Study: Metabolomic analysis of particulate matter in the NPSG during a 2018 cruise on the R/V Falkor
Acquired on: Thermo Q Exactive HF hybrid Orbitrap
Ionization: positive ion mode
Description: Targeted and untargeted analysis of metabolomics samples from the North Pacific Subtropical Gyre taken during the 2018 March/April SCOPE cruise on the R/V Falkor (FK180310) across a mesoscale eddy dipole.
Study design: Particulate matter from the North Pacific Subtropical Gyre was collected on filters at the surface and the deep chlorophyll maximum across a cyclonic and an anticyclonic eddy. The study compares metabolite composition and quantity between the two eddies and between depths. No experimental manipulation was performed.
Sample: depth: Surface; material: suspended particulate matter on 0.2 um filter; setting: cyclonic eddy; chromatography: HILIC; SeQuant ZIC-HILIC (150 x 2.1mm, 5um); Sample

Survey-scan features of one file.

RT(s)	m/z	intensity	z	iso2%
637	237.112	3.1e4	-	-
637	348.238	3.1e4	-	-
638	378.249	4.6e4	-	-
638	175.072	4.5e4	-	-
638	73.532	3.7e4	-	-
638	313.044	3.7e4	-	-
638	244.191	3.3e4	-	-
638	246.156	3.2e4	-	-
639	107.050	3.2e4	-	-
639	303.959	3.0e4	-	-
639	422.239	3.4e4	-	-
640	348.071	1.1e5	-	-
640	375.038	5.2e4	-	-
640	100.087	3.9e4	-	-
640	313.144	3.6e4	-	-
640	184.097	3.1e4	-	-
641	125.045	6.8e4	-	-
641	286.165	3.3e4	-	-
641	96.045	3.3e4	-	-
641	190.071	3.3e4	-	-
641	404.264	3.1e4	-	-
642	165.114	4.1e4	-	-
642	139.087	4.0e4	-	-
642	143.154	3.4e4	-	-
642	130.134	3.4e4	-	-
642	97.040	3.4e4	-	-
643	167.047	3.1e4	-	-
644	176.103	1.9e5	-	-
644	159.077	1.4e5	-	-
644	221.117	3.5e4	-	-
644	188.092	3.4e4	-	-
644	272.186	3.2e4	-	-
645	411.989	8.2e4	-	-
645	142.054	6.4e4	-	-
645	413.988	4.2e4	-	-
645	357.191	3.7e4	-	-
645	238.988	3.6e4	-	-
646	121.973	3.8e4	-	-
646	96.089	3.4e4	-	-
647	318.155	3.3e4	-	-
648	166.071	4.7e4	-	-
648	232.191	3.9e4	-	-
649	390.249	4.1e4	-	-
649	360.238	3.4e4	-	-
649	376.197	3.0e4	-	-
650	225.123	4.1e4	-	-
650	331.176	3.3e4	-	-
651	259.031	1.3e5	-	-
651	283.115	4.9e4	-	-
651	214.006	4.8e4	-	-
651	336.096	4.3e4	-	-
651	285.646	3.6e4	-	-
651	291.029	3.5e4	-	-
651	378.249	3.4e4	-	-
651	139.087	3.4e4	-	-
651	249.185	3.4e4	-	-
652	102.055	1.6e5	-	-
652	233.038	9.7e4	-	-
652	232.004	8.5e4	-	-
652	211.056	6.3e4	-	-
652	252.083	4.6e4	-	-
652	224.128	4.5e4	-	-
652	310.310	4.1e4	-	-
652	341.158	3.8e4	-	-
652	88.051	3.5e4	-	-
652	228.160	3.4e4	-	-
652	438.270	3.2e4	-	-
652	106.066	3.0e4	-	-
654	192.024	8.0e4	-	-
654	311.147	3.9e4	-	-
654	337.205	3.2e4	-	-
654	285.145	1.5e5	-	-
654	365.106	1.1e5	-	-
654	399.145	7.3e4	-	-
654	348.238	3.5e4	-	-
654	271.190	3.2e4	-	-
654	325.164	3.1e4	-	-
655	96.045	4.0e4	-	-
655	176.092	3.4e4	-	-
655	422.239	3.1e4	-	-
656	165.051	4.8e4	-	-
656	354.099	4.5e4	-	-
656	83.086	3.6e4	-	-
658	371.187	8.4e4	-	-
658	418.160	7.0e4	-	-
658	417.126	4.1e4	-	-
658	335.190	3.4e4	-	-
658	439.108	3.1e4	-	-
659	341.104	8.3e4	-	-
659	228.131	4.3e4	-	-
659	390.212	4.3e4	-	-
659	327.142	4.0e4	-	-
659	136.076	3.7e4	-	-
659	71.050	3.2e4	-	-
659	253.105	3.2e4	-	-
659	404.265	3.1e4	-	-
659	153.102	3.0e4	-	-
660	376.143	4.9e4	-	-
660	192.102	3.4e4	-	-
660	73.532	3.2e4	-	-
661	227.091	3.7e4	-	-
662	162.076	4.8e4	-	-
662	313.144	4.1e4	-	-
662	216.123	3.9e4	-	-
662	85.029	3.6e4	-	-
662	218.956	3.1e4	-	-
663	152.082	3.4e4	-	-
664	360.238	3.9e4	-	-
664	337.205	3.7e4	-	-
664	330.191	3.6e4	-	-
664	247.166	3.1e4	-	-
665	124.038	5.8e4	-	-
665	236.149	3.7e4	-	-
665	96.089	3.5e4	-	-
665	297.132	3.5e4	-	-
665	107.050	3.4e4	-	-
666	294.952	4.5e4	-	-
666	239.985	4.1e4	-	-
666	175.083	3.7e4	-	-
666	152.047	3.6e4	-	-
667	225.021	6.8e4	-	-
667	413.987	3.5e4	-	-
667	147.080	3.3e4	-	-
667	161.133	3.0e4	-	-
667	214.144	4.0e4	-	-
667	222.149	3.3e4	-	-
667	357.191	3.3e4	-	-
668	88.040	8.1e4	-	-
668	136.022	4.5e4	-	-
668	219.023	4.4e4	-	-
668	343.174	3.7e4	-	-
668	122.105	3.6e4	-	-
668	73.532	3.2e4	-	-
668	336.326	3.1e4	-	-
668	100.087	3.0e4	-	-
669	116.107	1.2e5	-	-
669	130.134	3.5e4	-	-
669	244.191	3.3e4	-	-
669	183.113	3.3e4	-	-
669	138.055	3.2e4	-	-
669	139.087	3.1e4	-	-
670	178.009	4.4e4	-	-
670	96.045	3.9e4	-	-
670	217.989	3.4e4	-	-
671	126.041	6.6e4	-	-
671	448.166	4.0e4	-	-
672	227.091	3.5e4	-	-
672	313.995	3.4e4	-	-
672	253.105	3.2e4	-	-
673	327.180	4.4e4	-	-
673	112.040	3.1e4	-	-
673	126.091	3.0e4	-	-
675	269.011	4.4e4	-	-
675	188.092	3.7e4	-	-
675	177.055	3.3e4	-	-
675	261.946	3.3e4	-	-
676	142.052	2.2e5	-	-
676	184.073	1.3e5	-	-
676	313.000	6.1e4	-	-
676	297.050	6.0e4	-	-
676	277.199	3.2e4	-	-
676	225.123	3.1e4	-	-
676	72.045	3.0e4	-	-
679	111.039	3.4e4	-	-
680	206.102	3.5e4	-	-
680	279.159	3.1e4	-	-
681	331.175	3.5e4	-	-
681	159.065	3.3e4	-	-
682	183.029	9.9e4	-	-
682	163.033	7.5e4	-	-
682	121.973	4.1e4	-	-
682	286.165	3.6e4	-	-
682	83.086	3.5e4	-	-
682	161.132	3.4e4	-	-
682	192.102	3.3e4	-	-
682	317.160	3.3e4	-	-
683	107.050	3.4e4	-	-
683	140.079	3.2e4	-	-
684	105.066	3.4e4	-	-
685	139.086	3.3e4	-	-
686	236.113	4.8e4	-	-
686	238.988	4.4e4	-	-
686	122.105	3.7e4	-	-
686	271.190	3.4e4	-	-
687	96.089	3.8e4	-	-
687	228.159	3.8e4	-	-
687	220.154	3.3e4	-	-
688	73.532	3.9e4	-	-
689	221.023	5.6e4	-	-
689	336.326	3.6e4	-	-
689	450.270	3.6e4	-	-
689	289.164	3.0e4	-	-
690	85.065	5.6e4	-	-
690	110.069	3.0e4	-	-
691	222.149	3.5e4	-	-
691	147.080	3.3e4	-	-
692	390.249	4.6e4	-	-
692	71.050	3.6e4	-	-
692	218.102	3.5e4	-	-
692	182.024	3.4e4	-	-
